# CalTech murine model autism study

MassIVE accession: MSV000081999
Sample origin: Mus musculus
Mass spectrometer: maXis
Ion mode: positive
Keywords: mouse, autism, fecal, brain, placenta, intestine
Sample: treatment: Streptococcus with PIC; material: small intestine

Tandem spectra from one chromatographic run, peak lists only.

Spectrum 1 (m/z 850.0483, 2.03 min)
Mz: [850.0472, 835.3739, 809.0715, 808.9943, 808.0038, 804.3958, 783.5293, 783.3505, 737.1080, 711.8040, 675.9779, 661.8650, 589.3423, 563.9601, 543.9512, 529.9722, 501.5069, 483.2141, 467.2449, 464.8980, 455.1673, 334.9558, 309.9758, 254.1301, 245.9382, 240.1043, 187.9417, 80.9478]
I: [23, 5, 5, 16, 100, 6, 6, 5, 5, 5, 8, 5, 5, 10, 6, 6, 7, 5, 5, 5, 5, 5, 6, 5, 6, 5, 6, 5]

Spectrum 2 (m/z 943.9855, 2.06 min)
Mz: [943.9897, 941.4358, 881.4570, 860.6519, 844.4017, 785.8884, 767.8456, 762.0258, 742.1990, 740.0270, 717.2672, 689.7123, 686.0029, 599.8552, 565.9646, 561.9902, 548.8989, 454.8821, 451.2437, 437.4458, 405.2959, 395.9355, 395.4733, 360.9156, 330.9683, 328.2249, 279.8212, 162.0676]
I: [100, 13, 12, 12, 18, 12, 14, 13, 16, 14, 13, 11, 12, 12, 15, 11, 11, 13, 11, 12, 18, 12, 12, 13, 15, 13, 11, 14]

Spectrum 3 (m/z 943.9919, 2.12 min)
Mz: [943.9900, 940.9836, 921.9714, 869.5692, 834.7673, 769.8293, 759.4582, 687.2811, 675.8413, 662.9984, 636.4318, 550.8024, 533.1718, 511.7312, 504.0835, 463.2021, 461.1451, 452.7728, 444.8837, 416.7194, 411.9457, 397.2968, 330.9377, 321.9088, 260.1466, 216.0938, 165.9340, 129.0871]
I: [100, 8, 10, 11, 8, 9, 8, 8, 9, 8, 11, 8, 8, 8, 11, 8, 8, 10, 10, 8, 9, 9, 8, 9, 8, 8, 8, 8]

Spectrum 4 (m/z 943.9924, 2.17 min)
Mz: [943.9850, 835.8228, 815.3176, 764.5541, 762.3408, 759.3542, 739.3624, 737.5784, 696.8068, 694.3684, 681.7336, 681.0812, 679.5132, 672.7538, 658.0017, 642.7059, 620.3718, 608.3709, 595.8990, 570.8106, 529.6857, 512.7660, 502.8450, 440.4186, 360.9581, 254.0797, 227.0364, 183.0747]
I: [100, 8, 10, 8, 8, 11, 8, 10, 9, 11, 13, 7, 9, 7, 7, 16, 8, 12, 13, 8, 9, 11, 11, 12, 7, 9, 8, 10]

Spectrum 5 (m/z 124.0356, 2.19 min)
Mz: [79.9819]
I: [100]

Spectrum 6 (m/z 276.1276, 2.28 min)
Mz: [276.1283, 274.0200, 273.1335, 259.0976, 258.1126, 255.9862, 247.0160, 246.9785, 231.9339, 229.1208, 228.9594, 219.1098, 218.0836, 212.0993, 188.1045, 176.9769, 172.1364, 169.0628, 166.0109, 163.0172, 157.9898, 155.1056, 146.0302, 132.0092, 129.9757, 109.0997, 97.0097, 81.0692]
I: [100, 8, 6, 18, 8, 5, 9, 6, 5, 6, 4, 4, 5, 6, 6, 8, 14, 6, 3, 3, 3, 6, 5, 7, 8, 7, 10, 5]

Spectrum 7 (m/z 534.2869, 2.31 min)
Mz: [534.2881, 532.2114, 531.7797, 529.7751, 492.5370, 478.5196, 471.0685, 427.1844, 316.9691, 276.1316, 270.1787, 244.1268, 243.1353, 240.1381, 226.1207, 219.0785, 215.1437, 213.0885, 201.1251, 184.1100, 171.1154, 131.0832, 129.1017, 104.0558, 101.1053, 86.0928, 86.0613, 84.0810]
I: [100, 10, 13, 10, 12, 10, 9, 12, 9, 10, 10, 16, 14, 18, 14, 14, 10, 9, 29, 10, 15, 11, 91, 18, 12, 10, 13, 24]

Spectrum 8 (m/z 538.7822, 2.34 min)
Mz: [538.7862, 536.4996, 536.2841, 527.1592, 520.1870, 519.0029, 510.5165, 510.0006, 507.5125, 501.5836, 454.8566, 449.4796, 423.2502, 415.1640, 396.2440, 395.4850, 394.1796, 273.0361, 251.8327, 247.0762, 244.1191, 240.1393, 226.1169, 213.0895, 172.0753, 129.1024, 84.0822, 84.0486]
I: [100, 4, 6, 4, 5, 6, 5, 7, 6, 4, 5, 4, 6, 5, 8, 5, 4, 4, 4, 5, 4, 4, 7, 12, 4, 26, 6, 5]

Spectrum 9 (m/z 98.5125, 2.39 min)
Mz: [96.0383, 96.0086, 90.9467, 87.0026, 86.0066]
I: [22, 100, 34, 37, 52]

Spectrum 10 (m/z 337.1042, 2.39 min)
Mz: [337.1063, 335.1984, 335.1451, 334.9256, 332.2296, 331.2248, 330.1915, 323.9928, 316.9825, 309.0904, 301.1469, 269.8922, 260.8992, 260.0980, 254.9857, 247.0863, 247.0457, 241.0327, 234.9642, 195.0054, 186.0913, 130.9971, 85.0809]
I: [100, 5, 8, 7, 11, 8, 5, 5, 13, 6, 10, 9, 8, 7, 10, 11, 8, 6, 8, 8, 8, 9, 4]

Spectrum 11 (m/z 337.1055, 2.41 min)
Mz: [337.1059, 335.1832, 335.1136, 332.2108, 326.1714, 308.9236, 307.1312, 297.1197, 276.9529, 275.1863, 266.0260, 262.9608, 262.0333, 261.0284, 250.8582, 240.9795, 238.1545, 226.1534, 223.0486, 204.0634, 191.0872, 184.9987, 184.0043, 172.9062, 167.0721, 147.1140, 143.0839, 130.9987]
I: [100, 9, 6, 7, 12, 9, 7, 7, 9, 7, 7, 9, 8, 7, 8, 6, 6, 9, 7, 7, 10, 5, 9, 8, 8, 9, 12, 5]

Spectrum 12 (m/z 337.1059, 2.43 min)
Mz: [337.1062, 335.0419, 331.2077, 330.6548, 329.0311, 321.1588, 317.1569, 313.1463, 307.3549, 274.8747, 273.0577, 264.9952, 263.0872, 247.0260, 230.9420, 218.9522, 191.0941, 168.9589, 154.0970, 150.9747, 147.0820, 141.1014, 139.0821, 135.0073, 127.0840, 104.0516, 86.1008, 84.0794]
I: [100, 6, 6, 5, 6, 7, 5, 6, 5, 6, 9, 6, 5, 5, 6, 6, 13, 6, 6, 5, 5, 5, 6, 6, 9, 7, 6, 6]

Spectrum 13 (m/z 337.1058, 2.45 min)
Mz: [337.1084, 335.1375, 334.9546, 334.8261, 334.1777, 331.2134, 322.7057, 308.1087, 303.9816, 301.2233, 280.9920, 278.9446, 275.2772, 275.1483, 266.9637, 262.8833, 233.0318, 213.0106, 190.9723, 186.0917, 168.9124, 167.9902, 164.9863, 158.1274, 133.9728, 104.0510, 86.0969, 83.0472]
I: [100, 8, 17, 13, 9, 8, 9, 14, 10, 9, 8, 9, 8, 11, 11, 9, 8, 11, 14, 8, 10, 8, 11, 12, 10, 8, 10, 8]

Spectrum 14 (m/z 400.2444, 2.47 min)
Mz: [397.9421, 377.0235, 371.6802, 371.3360, 360.6866, 349.2320, 349.0900, 340.2383, 331.1285, 327.1736, 327.0152, 310.8560, 304.9314, 299.1799, 276.1814, 261.1708, 259.9480, 241.0801, 213.1221, 202.0815, 197.1039, 171.1148, 165.1353, 143.1167, 120.0815, 110.0722, 86.0991, 84.0391]
I: [10, 12, 15, 10, 15, 11, 11, 11, 12, 10, 12, 13, 10, 12, 10, 13, 14, 10, 13, 10, 13, 11, 11, 29, 100, 13, 12, 10]

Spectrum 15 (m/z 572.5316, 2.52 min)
Mz: [570.3271, 569.7410, 569.3011, 561.5005, 535.4991, 527.5087, 527.0217, 526.5077, 519.4844, 515.8895, 501.9288, 488.8817, 443.4997, 426.0312, 424.1543, 373.0042, 369.7392, 299.1860, 250.1221, 244.8952, 244.1381, 237.0316, 203.0401, 199.1092, 167.0269, 149.0159, 129.1102, 90.0517]
I: [12, 16, 39, 14, 10, 15, 17, 100, 12, 10, 12, 11, 11, 10, 14, 11, 10, 11, 11, 11, 10, 12, 10, 17, 13, 14, 11, 13]

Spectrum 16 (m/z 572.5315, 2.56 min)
Mz: [570.8297, 565.6442, 561.5165, 543.5020, 538.4918, 535.5217, 527.5216, 527.0106, 526.5061, 502.9130, 496.9263, 464.3578, 426.2370, 395.4535, 388.6792, 370.6931, 363.0355, 337.0723, 291.0985, 278.9487, 272.1484, 245.0791, 231.1104, 181.0615, 141.1076, 114.0524, 86.0984, 83.0708]
I: [13, 14, 12, 17, 11, 17, 20, 15, 100, 14, 12, 13, 20, 13, 11, 13, 19, 12, 13, 12, 17, 12, 11, 12, 16, 11, 17, 12]

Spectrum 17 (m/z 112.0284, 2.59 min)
Mz: [112.0292, 107.0140, 99.0203, 99.0042, 93.0210, 83.0540, 75.0123]
I: [100, 15, 11, 16, 11, 17, 11]

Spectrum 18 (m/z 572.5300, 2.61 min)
Mz: [570.6450, 570.3090, 565.9636, 555.3933, 549.9443, 547.0165, 543.9886, 531.2664, 527.4634, 527.0118, 526.5121, 523.7903, 461.1871, 432.9792, 405.1621, 382.1715, 380.9585, 379.9379, 334.1697, 285.9290, 284.1766, 251.9187, 229.9189, 219.0296, 173.1296, 149.0208, 136.0767, 86.0925]
I: [6, 6, 8, 8, 7, 8, 6, 6, 6, 16, 100, 7, 7, 5, 5, 5, 6, 8, 6, 7, 6, 6, 5, 6, 5, 6, 8, 10]

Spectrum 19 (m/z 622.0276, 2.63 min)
Mz: [622.0300, 619.7734, 619.3216, 607.3228, 563.1857, 558.0480, 540.0006, 535.7813, 535.4825, 476.8705, 475.9863, 458.0007, 455.9919, 453.2575, 413.9739, 411.1494, 393.9720, 331.9612, 329.9518, 321.1311, 299.2157, 291.9362, 287.9546, 245.9373, 244.9252, 201.7931, 187.1490, 86.0972]
I: [100, 2, 3, 2, 2, 2, 6, 2, 2, 2, 2, 2, 3, 2, 3, 2, 2, 4, 3, 12, 2, 3, 2, 4, 2, 3, 2, 3]

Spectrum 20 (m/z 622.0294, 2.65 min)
Mz: [622.0278, 613.9256, 606.3235, 558.0159, 540.0088, 513.1337, 477.9900, 438.0421, 413.9725, 393.9701, 389.2417, 376.6719, 331.9554, 329.9565, 322.1364, 321.1310, 296.8918, 289.9768, 274.1281, 267.9425, 247.9243, 245.9222, 212.9133, 204.9757, 201.1235, 173.0927, 159.0858, 120.0814]
I: [100, 2, 2, 4, 5, 2, 7, 3, 5, 6, 2, 3, 11, 4, 16, 67, 2, 3, 3, 3, 4, 4, 3, 3, 3, 4, 2, 4]

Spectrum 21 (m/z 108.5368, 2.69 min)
Mz: [98.5114, 96.5081, 96.0185, 87.0039]
I: [100, 9, 14, 22]

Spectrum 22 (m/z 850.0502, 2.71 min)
Mz: [846.7505, 830.6126, 809.9929, 809.0136, 808.9668, 808.0049, 793.1249, 741.5352, 695.9930, 675.9677, 635.9733, 557.3947, 547.5208, 543.9639, 513.0219, 493.7003, 479.6867, 388.8421, 360.9357, 339.2439, 286.1036, 245.1519, 239.8681, 227.0634, 220.9862, 173.9918, 171.0747, 140.0765]
I: [6, 7, 8, 8, 9, 100, 7, 7, 8, 8, 6, 7, 6, 6, 7, 6, 6, 7, 11, 8, 7, 8, 6, 8, 6, 7, 7, 7]

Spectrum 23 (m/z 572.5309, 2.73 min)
Mz: [568.2499, 547.2883, 538.0553, 535.5161, 532.9671, 527.0181, 526.9432, 526.5085, 521.6980, 516.2466, 510.5304, 475.9160, 441.0166, 435.3281, 401.2420, 398.0493, 375.9147, 365.8634, 363.2308, 359.8615, 351.9895, 330.1299, 310.1096, 246.9272, 224.0664, 166.9884, 131.0024, 125.1064]
I: [14, 11, 11, 17, 11, 47, 12, 100, 16, 13, 11, 14, 19, 13, 10, 12, 12, 11, 12, 14, 11, 14, 10, 12, 13, 13, 13, 12]

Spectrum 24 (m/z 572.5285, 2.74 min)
Mz: [570.3476, 537.5203, 535.5006, 527.0062, 526.5074, 517.2395, 504.1223, 499.4064, 475.2668, 451.9637, 442.4965, 418.0273, 416.1814, 401.8483, 378.9705, 375.1927, 343.6966, 341.9488, 247.1424, 230.9466, 223.0535, 218.9008, 202.0946, 159.0948, 149.0106, 133.9617, 131.0020, 86.0972]
I: [12, 9, 9, 32, 100, 11, 11, 8, 11, 19, 9, 9, 9, 12, 9, 9, 14, 11, 8, 9, 10, 13, 9, 8, 21, 9, 15, 20]

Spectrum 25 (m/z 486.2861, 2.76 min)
Mz: [486.2856, 482.7833, 482.3005, 477.2190, 463.7221, 416.2996, 410.2124, 394.1663, 388.3943, 358.1572, 344.9335, 300.1672, 279.0296, 268.1256, 267.1739, 248.0153, 240.1302, 222.1374, 209.0934, 208.1118, 207.1551, 187.1086, 184.1082, 169.1352, 157.1455, 129.1003, 120.0904, 84.0811]
I: [100, 8, 7, 9, 7, 7, 7, 7, 10, 13, 8, 9, 7, 10, 6, 6, 9, 7, 20, 8, 8, 6, 11, 8, 7, 14, 11, 9]

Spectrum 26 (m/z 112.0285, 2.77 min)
Mz: [112.0292, 109.0328, 106.0114, 100.0145, 99.0229, 97.0271, 97.0104, 93.0203, 88.0048, 84.0141]
I: [100, 13, 18, 9, 22, 14, 9, 10, 12, 13]

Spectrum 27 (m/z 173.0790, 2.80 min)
Mz: [173.0778, 167.9518, 161.0108, 154.9630, 150.0129, 149.9424, 149.9154, 149.0129, 146.9610, 144.1007, 143.9937, 132.0070, 131.0115, 122.0186, 121.0316, 115.0367, 100.9884, 91.0526]
I: [100, 8, 7, 10, 79, 20, 10, 11, 5, 10, 6, 17, 8, 19, 9, 10, 14, 8]

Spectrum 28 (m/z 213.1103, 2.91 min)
Mz: [213.1096, 180.0445, 176.9787, 163.0102, 162.0072, 149.9982, 143.9959, 125.9861, 84.9592, 82.0211]
I: [100, 7, 7, 14, 17, 10, 15, 16, 5, 10]

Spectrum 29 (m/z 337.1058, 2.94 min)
Mz: [337.1068, 335.2035, 335.1130, 325.0935, 323.0975, 321.0480, 317.1462, 313.2057, 300.0680, 289.0609, 288.9171, 275.9327, 264.0115, 263.0172, 262.9975, 258.9919, 258.9102, 258.0158, 236.8384, 234.9212, 222.9386, 222.0007, 217.7670, 210.9328, 151.0153, 134.9989, 98.9704]
I: [100, 12, 9, 9, 17, 9, 9, 9, 11, 7, 11, 10, 9, 10, 12, 17, 7, 10, 12, 8, 13, 13, 7, 7, 14, 12, 7]

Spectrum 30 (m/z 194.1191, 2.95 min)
Mz: [194.1159, 188.9320, 177.1062, 170.9782, 170.9489, 170.0983, 157.0464, 149.0177, 141.9768, 140.1023, 135.0476, 131.0061, 98.9702]
I: [100, 8, 14, 7, 8, 7, 7, 7, 5, 6, 24, 9, 7]

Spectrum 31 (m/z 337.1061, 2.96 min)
Mz: [337.1068, 335.2279, 335.1763, 327.1432, 320.2549, 277.1347, 276.9225, 266.9835, 263.0088, 260.9221, 259.7620, 255.0651, 254.9824, 254.8697, 247.0430, 239.0456, 233.9656, 233.1708, 227.0089, 200.1068, 199.9913, 193.0037, 190.8471, 164.1024, 151.0082]
I: [100, 8, 10, 8, 11, 14, 5, 6, 8, 9, 5, 8, 15, 5, 4, 13, 5, 9, 9, 13, 12, 10, 10, 8, 9]

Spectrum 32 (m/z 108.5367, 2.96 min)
Mz: [105.0376, 99.3852, 98.5125, 97.5159, 96.0088, 87.0064]
I: [16, 5, 100, 11, 18, 31]

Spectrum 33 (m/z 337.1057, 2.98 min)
Mz: [337.1080, 335.0240, 334.2822, 319.3013, 313.2071, 312.8235, 293.9080, 290.2651, 289.0690, 284.0880, 279.0323, 276.0768, 263.8797, 263.0124, 257.0102, 255.0599, 235.1186, 229.1152, 225.0491, 210.9681, 199.1030, 186.9366, 175.1203, 173.1216, 164.9818]
I: [100, 6, 4, 4, 5, 6, 5, 7, 7, 4, 7, 6, 6, 4, 7, 4, 5, 3, 5, 5, 3, 5, 5, 6, 7]

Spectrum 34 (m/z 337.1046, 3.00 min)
Mz: [337.1081, 332.8809, 315.0887, 313.2007, 302.1570, 293.0295, 281.2271, 281.0057, 280.9447, 277.2191, 268.9944, 265.9414, 263.0526, 263.0132, 256.0680, 253.9536, 190.9677, 169.0486, 169.0148, 164.9860, 163.9690, 137.0244, 131.0019]
I: [100, 9, 6, 5, 8, 8, 10, 8, 6, 5, 12, 7, 6, 13, 9, 13, 8, 11, 6, 6, 10, 7, 7]

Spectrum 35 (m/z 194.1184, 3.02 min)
Mz: [194.1210, 179.0267, 176.9789, 167.0328, 164.9371, 149.0137, 135.0436, 131.0046, 99.9370, 95.0853, 84.9558]
I: [100, 17, 12, 8, 6, 10, 41, 13, 16, 13, 9]

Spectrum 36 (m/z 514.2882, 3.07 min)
Mz: [514.2880, 510.2734, 508.2490, 507.2288, 488.2477, 465.3637, 459.9565, 456.2985, 433.2693, 421.0589, 382.1616, 349.0207, 348.1960, 337.6886, 329.1968, 325.2022, 314.1465, 313.1584, 276.2773, 271.0591, 270.9916, 228.1251, 219.1550, 215.1067, 201.1240, 187.1071, 134.0457, 86.0949]
I: [100, 8, 14, 8, 8, 7, 8, 7, 10, 9, 7, 10, 13, 22, 7, 9, 12, 13, 7, 22, 7, 9, 9, 8, 14, 8, 8, 38]

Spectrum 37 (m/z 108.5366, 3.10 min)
Mz: [105.0106, 99.0786, 99.0021, 97.9493, 96.0675, 87.0590, 87.0055, 77.9998]
I: [33, 25, 52, 44, 29, 100, 60, 54]

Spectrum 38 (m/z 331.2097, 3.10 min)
Mz: [331.2081, 329.2155, 329.1877, 321.1830, 321.0956, 283.0067, 269.1570, 261.0044, 258.0139, 256.9957, 256.2929, 252.9765, 245.2247, 245.1093, 245.0828, 227.0208, 215.9671, 202.9793, 201.9581, 191.0213, 179.1022, 149.0614, 149.0156, 147.1187, 133.0966, 131.0052, 130.0908, 107.0722]
I: [100, 10, 12, 7, 5, 11, 11, 7, 12, 11, 5, 10, 7, 7, 11, 6, 5, 10, 8, 8, 5, 6, 10, 8, 10, 9, 5, 12]

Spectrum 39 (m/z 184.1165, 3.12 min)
Mz: [184.1170, 179.1120, 179.0901, 178.9991, 177.9789, 175.9844, 164.9585, 161.9742, 161.0977, 160.9794, 160.9625, 159.9693, 159.9395, 156.9811, 144.0948, 142.9525, 141.9610, 140.0331, 136.9535, 132.9598, 131.9629, 126.9545, 115.9883, 97.0494, 79.0167, 75.0252]
I: [68, 24, 11, 15, 25, 8, 11, 16, 49, 10, 9, 100, 7, 19, 11, 14, 13, 5, 10, 19, 8, 16, 9, 14, 10, 11]

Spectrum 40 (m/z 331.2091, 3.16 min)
Mz: [331.2079, 329.1982, 329.1463, 325.9848, 312.2504, 311.0537, 273.0945, 269.0342, 266.9503, 263.2550, 251.0382, 248.0023, 243.0530, 239.1028, 238.8974, 229.0370, 216.9348, 213.1642, 203.0041, 191.0196, 166.9398, 165.1209, 152.0705, 151.0683, 149.0623, 133.0658, 127.1099, 81.0731]
I: [100, 19, 22, 8, 12, 10, 16, 9, 10, 12, 7, 11, 16, 8, 13, 10, 10, 11, 16, 13, 13, 15, 14, 12, 24, 7, 11, 17]

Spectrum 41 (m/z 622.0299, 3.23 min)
Mz: [622.0264, 583.7663, 564.6182, 555.2426, 550.9819, 540.0151, 477.9768, 475.9907, 413.9755, 393.9502, 391.9874, 338.9955, 333.0631, 332.9421, 331.9531, 329.9541, 313.0784, 312.0860, 311.9551, 311.0816, 287.9512, 268.9948, 267.9435, 245.1026, 186.9595, 156.0738, 156.0188, 84.0433]
I: [100, 3, 3, 4, 3, 5, 5, 3, 5, 4, 3, 3, 8, 4, 5, 4, 4, 6, 4, 40, 4, 3, 5, 6, 3, 4, 3, 3]

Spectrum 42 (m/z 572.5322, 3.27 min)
Mz: [570.5620, 565.9486, 552.9427, 527.0108, 526.5085, 520.7252, 499.0287, 462.8772, 424.4831, 390.0430, 356.9329, 348.0087, 346.9877, 339.8864, 334.9910, 325.1362, 320.9504, 258.9561, 258.1289, 253.0285, 231.0800, 200.1408, 198.0788, 186.0087, 181.0893, 149.0573, 149.0134, 131.0007]
I: [10, 23, 14, 13, 100, 13, 10, 10, 10, 12, 11, 12, 12, 12, 12, 16, 9, 9, 18, 12, 10, 15, 9, 10, 13, 10, 26, 23]

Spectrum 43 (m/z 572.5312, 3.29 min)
Mz: [570.9368, 570.2393, 566.1874, 552.2322, 534.2269, 527.0219, 526.5047, 526.4238, 507.9883, 501.3643, 494.9979, 488.6561, 479.0380, 447.9388, 447.5412, 425.9137, 357.0563, 346.9686, 321.9422, 258.9554, 254.9463, 208.9756, 188.0020, 175.9887, 149.0135, 131.0024, 86.0962, 85.0309]
I: [14, 51, 12, 11, 12, 25, 100, 10, 10, 11, 11, 9, 11, 11, 9, 10, 9, 12, 16, 9, 9, 12, 17, 10, 10, 12, 17, 10]

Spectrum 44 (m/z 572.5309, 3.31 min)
Mz: [570.2341, 565.9554, 550.8195, 535.5125, 527.5118, 527.0089, 526.5097, 513.5367, 509.4439, 496.1034, 479.0480, 478.1613, 437.9189, 435.4330, 425.9771, 424.1228, 394.4841, 382.8696, 345.0236, 338.0309, 337.8168, 336.9847, 239.9635, 228.9105, 169.1019, 159.0872, 134.0420, 131.0014]
I: [48, 18, 9, 11, 7, 25, 100, 8, 10, 9, 9, 7, 8, 9, 11, 11, 7, 7, 13, 8, 8, 11, 9, 9, 7, 8, 7, 13]

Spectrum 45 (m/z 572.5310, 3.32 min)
Mz: [570.2350, 570.1999, 565.9634, 557.2657, 548.5231, 528.5053, 527.0068, 526.5010, 526.4077, 510.1363, 469.2527, 453.9515, 453.8913, 443.0113, 434.6920, 433.4858, 420.4258, 411.9957, 397.7531, 396.9741, 386.2187, 376.3562, 346.0055, 342.2379, 208.1186, 177.0814, 173.1316, 131.0078]
I: [12, 12, 16, 17, 13, 17, 13, 100, 14, 12, 15, 12, 13, 13, 12, 12, 12, 12, 12, 13, 16, 13, 13, 11, 11, 12, 11, 18]

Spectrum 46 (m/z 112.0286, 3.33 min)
Mz: [112.0287, 109.0202, 100.9542, 98.0234, 93.0221, 88.0212, 84.0189, 79.0186, 75.0095]
I: [100, 9, 7, 9, 10, 11, 7, 8, 7]

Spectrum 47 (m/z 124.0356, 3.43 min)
Mz: [124.0390, 113.9634, 105.0371, 99.0201, 84.9567, 80.0516]
I: [100, 28, 38, 51, 30, 80]

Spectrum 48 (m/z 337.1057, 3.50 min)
Mz: [337.1101, 329.9065, 319.2739, 313.2021, 308.0927, 284.0897, 281.0444, 277.1818, 274.0796, 260.0258, 252.0036, 247.0918, 244.0350, 242.9436, 239.0601, 234.0213, 233.9770, 223.0473, 221.2312, 209.0719, 207.0618, 195.0194, 189.9990, 177.0089, 162.0040, 149.0091, 137.0110]
I: [100, 3, 8, 4, 4, 6, 4, 8, 6, 4, 4, 4, 11, 6, 5, 9, 8, 8, 4, 7, 6, 5, 3, 5, 7, 8, 6]

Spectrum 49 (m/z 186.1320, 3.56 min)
Mz: [186.1316, 183.1208, 181.9412, 179.9767, 167.0218, 164.9795, 163.1133, 161.9718, 149.0027, 139.1120, 136.9263, 117.9774, 116.9717, 115.9380, 107.0524, 91.0262, 89.0432]
I: [100, 12, 29, 6, 15, 13, 40, 9, 5, 8, 17, 6, 11, 9, 10, 14, 15]

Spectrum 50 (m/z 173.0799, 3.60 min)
Mz: [173.0783, 160.0601, 150.0148, 149.9399, 149.0093, 148.9739, 147.0013, 133.0521, 132.0110, 125.9641, 88.0114, 84.9587]
I: [44, 6, 100, 22, 12, 9, 11, 8, 19, 13, 6, 13]

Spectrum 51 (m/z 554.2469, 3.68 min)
Mz: [554.2470, 552.2249, 538.2743, 538.2186, 537.2375, 537.0020, 536.2338, 536.1627, 524.2387, 519.2287, 518.2197, 508.2643, 500.2140, 499.5036, 499.2620, 496.7322, 481.2738, 480.2851, 475.3064, 463.2562, 462.1921, 455.3037, 260.9455, 223.9875, 222.9815, 204.9676, 172.8718, 130.9168]
I: [100, 1, 2, 2, 10, 2, 26, 2, 2, 3, 10, 3, 8, 2, 2, 3, 1, 2, 1, 2, 2, 2, 2, 2, 2, 1, 1, 1]
